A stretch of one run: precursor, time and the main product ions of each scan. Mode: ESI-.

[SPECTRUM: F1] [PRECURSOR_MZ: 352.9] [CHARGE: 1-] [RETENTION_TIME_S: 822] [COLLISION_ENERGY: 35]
146.9: 1%
190.9: 6%
218.9: 7%
234.9: 1%
262.8: 100%
265.0: 32%
280.9: 2%
308.9: 30%

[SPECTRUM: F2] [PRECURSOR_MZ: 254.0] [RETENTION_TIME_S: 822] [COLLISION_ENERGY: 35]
153.1: 1%
165.3: 1%
197.2: 2%
207.0: 8%
207.9: 36%
208.8: 2%
209.9: 9%
215.7: 16%
217.9: 27%
225.1: 1%
225.9: 7%
236.0: 100%
237.8: 1%
238.9: 5%
240.3: 3%

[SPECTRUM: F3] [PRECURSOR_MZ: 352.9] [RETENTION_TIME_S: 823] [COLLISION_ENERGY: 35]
190.9: 7%
218.8: 9%
234.9: 1%
262.9: 100%
265.0: 34%
280.7: 2%
309.0: 29%

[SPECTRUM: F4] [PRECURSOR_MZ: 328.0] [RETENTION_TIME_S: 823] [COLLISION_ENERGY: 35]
181.9: 1%
236.0: 7%
237.9: 2%
255.9: 2%
263.9: 1%
282.0: 100%
284.0: 16%
297.8: 1%
300.2: 1%
309.9: 6%
312.9: 1%

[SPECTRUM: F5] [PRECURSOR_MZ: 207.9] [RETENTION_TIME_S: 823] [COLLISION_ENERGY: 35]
145.8: 76%
162.0: 10%
163.8: 100%

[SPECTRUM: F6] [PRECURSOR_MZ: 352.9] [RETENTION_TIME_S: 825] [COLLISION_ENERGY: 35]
146.9: 1%
191.0: 8%
218.9: 5%
262.9: 100%
264.9: 34%
280.9: 1%
308.8: 29%

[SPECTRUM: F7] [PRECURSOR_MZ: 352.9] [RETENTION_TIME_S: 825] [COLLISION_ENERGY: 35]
147.0: 2%
190.9: 7%
218.8: 6%
262.8: 100%
264.8: 35%
280.8: 1%
308.9: 29%

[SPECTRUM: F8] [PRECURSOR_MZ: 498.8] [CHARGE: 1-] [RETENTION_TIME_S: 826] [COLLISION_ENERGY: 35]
146.9: 2%
190.9: 28%
217.1: 1%
262.9: 4%
308.0: 1%
308.9: 3%
319.0: 1%
352.9: 100%
364.9: 3%
366.9: 3%
407.0: 1%
407.9: 2%
408.8: 25%
412.1: 2%
429.1: 2%
446.2: 3%
451.7: 4%
452.8: 11%
454.7: 8%
455.5: 4%
468.8: 2%
475.5: 3%
484.1: 2%

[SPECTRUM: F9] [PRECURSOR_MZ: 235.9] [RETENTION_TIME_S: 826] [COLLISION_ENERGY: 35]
101.9: 2%
145.8: 100%
147.9: 3%
191.8: 26%
221.0: 4%

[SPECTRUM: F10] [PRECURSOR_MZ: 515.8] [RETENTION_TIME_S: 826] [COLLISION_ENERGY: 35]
206.0: 6%
353.0: 20%
363.2: 43%
380.0: 40%
426.1: 49%
428.0: 9%
435.9: 36%
441.8: 12%
454.1: 50%
459.0: 40%
469.6: 100%
470.9: 93%
472.0: 11%
472.9: 33%
484.8: 48%
487.4: 10%
498.2: 48%
501.7: 34%
506.9: 16%

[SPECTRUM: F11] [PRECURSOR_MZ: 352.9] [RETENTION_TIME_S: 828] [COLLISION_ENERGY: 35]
147.0: 1%
191.0: 5%
218.9: 6%
234.8: 2%
262.9: 100%
264.9: 39%
306.9: 2%
308.8: 30%
324.9: 2%

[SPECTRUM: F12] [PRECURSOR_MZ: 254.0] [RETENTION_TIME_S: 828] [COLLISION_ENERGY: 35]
180.0: 2%
207.1: 11%
207.9: 35%
209.4: 7%
210.1: 4%
215.9: 33%
217.9: 100%
223.8: 6%
225.9: 4%
235.9: 81%
239.9: 4%
254.0: 3%

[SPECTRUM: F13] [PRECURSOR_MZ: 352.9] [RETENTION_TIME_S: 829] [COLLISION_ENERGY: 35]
190.9: 6%
218.9: 8%
235.0: 1%
262.9: 100%
264.8: 39%
280.8: 3%
307.1: 1%
308.9: 38%
334.8: 2%

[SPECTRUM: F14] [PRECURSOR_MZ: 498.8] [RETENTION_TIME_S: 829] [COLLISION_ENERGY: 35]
146.8: 4%
190.9: 54%
227.2: 3%
352.9: 100%
354.7: 4%
380.9: 3%
383.2: 10%
386.8: 3%
408.8: 100%
409.4: 1%
410.8: 12%
422.9: 1%
427.7: 13%
430.8: 6%
435.0: 6%
452.9: 53%
453.6: 6%
454.7: 4%
476.4: 3%
480.8: 3%
481.6: 2%
482.7: 12%
489.8: 9%
498.9: 16%

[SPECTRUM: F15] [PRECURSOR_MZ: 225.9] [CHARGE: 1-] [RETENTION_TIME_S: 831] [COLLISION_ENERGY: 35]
123.1: 1%
135.9: 17%
180.1: 1%
181.9: 100%
207.9: 3%

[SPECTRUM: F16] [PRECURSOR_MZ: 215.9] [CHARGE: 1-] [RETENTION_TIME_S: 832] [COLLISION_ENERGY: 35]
113.2: 1%
125.9: 2%
127.8: 1%
171.9: 2%
187.0: 1%
197.8: 3%
200.9: 100%

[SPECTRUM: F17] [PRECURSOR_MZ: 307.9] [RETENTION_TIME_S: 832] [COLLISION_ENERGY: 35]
215.9: 100%
217.8: 3%
219.9: 1%
235.9: 1%
246.0: 2%
261.1: 4%
262.2: 1%
263.9: 98%
272.1: 6%
289.8: 4%

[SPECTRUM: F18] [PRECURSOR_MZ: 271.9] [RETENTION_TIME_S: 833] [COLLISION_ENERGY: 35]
182.9: 1%
219.1: 1%
224.1: 3%
225.9: 76%
228.0: 3%
229.0: 2%
236.1: 19%
239.8: 2%
253.9: 22%
255.0: 7%
257.0: 100%
272.2: 1%

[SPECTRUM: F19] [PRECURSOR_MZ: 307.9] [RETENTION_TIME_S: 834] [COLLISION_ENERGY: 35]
213.8: 1%
215.9: 67%
217.9: 5%
220.0: 2%
235.9: 2%
262.1: 4%
263.8: 100%
270.1: 1%
271.9: 3%
289.9: 2%

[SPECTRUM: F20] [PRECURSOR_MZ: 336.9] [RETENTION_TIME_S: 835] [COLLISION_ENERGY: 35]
147.0: 5%
190.9: 100%
207.1: 5%
249.0: 2%
262.8: 4%
290.9: 16%
292.9: 86%
305.2: 1%
309.2: 2%
318.9: 5%
322.0: 2%
336.8: 2%

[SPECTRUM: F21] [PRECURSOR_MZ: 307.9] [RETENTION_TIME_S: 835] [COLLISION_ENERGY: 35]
211.9: 2%
215.9: 75%
217.8: 4%
219.9: 2%
246.0: 1%
261.3: 1%
262.1: 2%
263.8: 100%
272.1: 3%
286.0: 1%

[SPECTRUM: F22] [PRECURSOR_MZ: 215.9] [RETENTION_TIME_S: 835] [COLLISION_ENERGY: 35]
125.7: 1%
187.3: 3%
197.1: 3%
200.9: 100%

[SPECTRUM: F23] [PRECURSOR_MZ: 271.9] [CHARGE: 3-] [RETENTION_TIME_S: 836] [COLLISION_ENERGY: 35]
201.0: 1%
215.9: 1%
225.9: 89%
228.1: 10%
228.7: 1%
234.0: 2%
236.1: 34%
244.1: 3%
253.9: 17%
255.2: 5%
257.0: 100%

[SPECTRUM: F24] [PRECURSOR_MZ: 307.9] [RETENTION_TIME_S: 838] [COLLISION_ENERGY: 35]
215.9: 93%
217.9: 3%
219.8: 1%
235.6: 1%
261.8: 7%
262.8: 1%
263.9: 100%
272.1: 4%
280.2: 2%
289.9: 2%

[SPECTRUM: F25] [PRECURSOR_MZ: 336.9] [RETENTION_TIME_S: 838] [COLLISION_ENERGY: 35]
147.0: 13%
190.8: 100%
207.0: 20%
233.0: 4%
245.2: 5%
262.9: 14%
266.3: 4%
275.0: 7%
276.5: 5%
291.1: 36%
292.8: 77%
299.0: 2%
301.0: 12%
319.2: 19%
322.0: 5%

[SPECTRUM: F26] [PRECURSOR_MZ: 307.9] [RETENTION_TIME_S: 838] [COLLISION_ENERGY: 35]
214.0: 1%
215.9: 100%
218.0: 3%
219.9: 2%
235.9: 2%
261.8: 6%
263.9: 77%
271.9: 4%
289.8: 2%

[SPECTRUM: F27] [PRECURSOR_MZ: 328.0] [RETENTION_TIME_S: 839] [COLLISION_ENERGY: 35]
236.0: 16%
240.0: 1%
255.9: 2%
262.5: 3%
265.3: 1%
282.0: 100%
284.0: 6%
285.2: 2%
298.0: 1%
310.1: 8%
311.2: 2%
312.9: 1%
319.0: 1%

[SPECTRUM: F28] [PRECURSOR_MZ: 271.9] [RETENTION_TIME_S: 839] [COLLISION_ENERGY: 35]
183.9: 3%
225.9: 40%
228.1: 3%
233.9: 5%
236.0: 26%
254.0: 13%
254.9: 2%
257.0: 100%

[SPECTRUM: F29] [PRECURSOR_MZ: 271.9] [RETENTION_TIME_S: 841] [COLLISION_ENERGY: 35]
225.8: 45%
227.1: 1%
228.1: 3%
229.1: 4%
236.0: 23%
253.2: 6%
254.1: 14%
254.9: 7%
257.0: 100%

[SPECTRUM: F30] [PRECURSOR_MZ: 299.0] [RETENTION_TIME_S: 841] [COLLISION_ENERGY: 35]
207.0: 2%
253.1: 100%
255.0: 6%
281.0: 4%

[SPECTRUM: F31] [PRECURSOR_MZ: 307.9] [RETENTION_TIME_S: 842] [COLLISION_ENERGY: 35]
169.0: 1%
215.9: 100%
217.9: 3%
261.0: 4%
261.9: 12%
263.9: 79%
272.2: 5%
276.5: 2%
277.7: 1%
287.3: 1%
289.3: 2%
290.0: 4%

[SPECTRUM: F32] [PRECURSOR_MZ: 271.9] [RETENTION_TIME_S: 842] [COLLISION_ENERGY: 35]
146.1: 1%
147.0: 2%
201.9: 1%
204.1: 2%
225.9: 66%
227.6: 5%
236.0: 22%
240.1: 2%
242.1: 2%
253.9: 11%
255.1: 13%
257.0: 100%

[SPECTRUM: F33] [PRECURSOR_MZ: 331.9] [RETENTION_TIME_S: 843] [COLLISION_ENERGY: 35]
146.1: 1%
163.1: 1%
236.0: 3%
239.9: 12%
252.2: 2%
272.9: 2%
275.4: 3%
285.9: 100%
294.0: 6%
296.0: 2%
301.5: 1%
303.9: 3%
314.2: 6%
315.1: 8%

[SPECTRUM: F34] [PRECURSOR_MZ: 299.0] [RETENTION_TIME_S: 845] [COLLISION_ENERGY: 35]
237.0: 1%
253.0: 100%
255.0: 3%
281.0: 1%
283.2: 2%

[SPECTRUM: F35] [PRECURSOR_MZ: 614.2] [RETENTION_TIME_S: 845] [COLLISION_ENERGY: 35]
468.6: 30%
469.9: 19%
483.0: 14%
524.5: 7%
525.8: 17%
528.7: 22%
540.5: 76%
546.0: 6%
568.1: 5%
569.7: 6%
573.1: 100%
591.0: 79%
597.0: 8%
599.9: 14%
605.8: 66%
607.3: 29%

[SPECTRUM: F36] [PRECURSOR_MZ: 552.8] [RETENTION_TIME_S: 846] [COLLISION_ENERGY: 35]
440.6: 25%
460.2: 66%
478.8: 42%
490.8: 25%
507.1: 36%
543.9: 100%

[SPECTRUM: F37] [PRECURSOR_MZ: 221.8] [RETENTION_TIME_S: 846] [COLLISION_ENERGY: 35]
125.8: 1%
133.9: 5%
146.0: 14%
175.9: 25%
177.9: 38%
183.9: 4%
185.9: 16%
193.1: 3%
202.8: 4%
203.8: 100%
207.1: 9%
222.0: 19%

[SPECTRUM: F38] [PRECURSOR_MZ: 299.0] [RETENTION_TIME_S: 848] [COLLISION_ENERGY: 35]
253.1: 100%
254.9: 2%

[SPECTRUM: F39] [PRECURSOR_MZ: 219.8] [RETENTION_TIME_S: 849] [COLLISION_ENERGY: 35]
145.8: 4%
173.0: 4%
174.2: 8%
175.9: 29%
183.9: 12%
190.2: 1%
201.8: 100%
204.8: 42%

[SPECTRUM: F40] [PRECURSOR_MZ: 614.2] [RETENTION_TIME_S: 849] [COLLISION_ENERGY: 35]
468.5: 14%
489.6: 34%
522.9: 8%
524.7: 13%
526.9: 11%
541.5: 40%
545.7: 44%
549.9: 76%
567.7: 31%
570.4: 23%
585.7: 10%
595.9: 12%
603.9: 26%
605.0: 100%

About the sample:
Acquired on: LTQ-FT (Thermo Fisher Scientific)
This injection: blank or medium control
Data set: LC-MS analysis of parsley
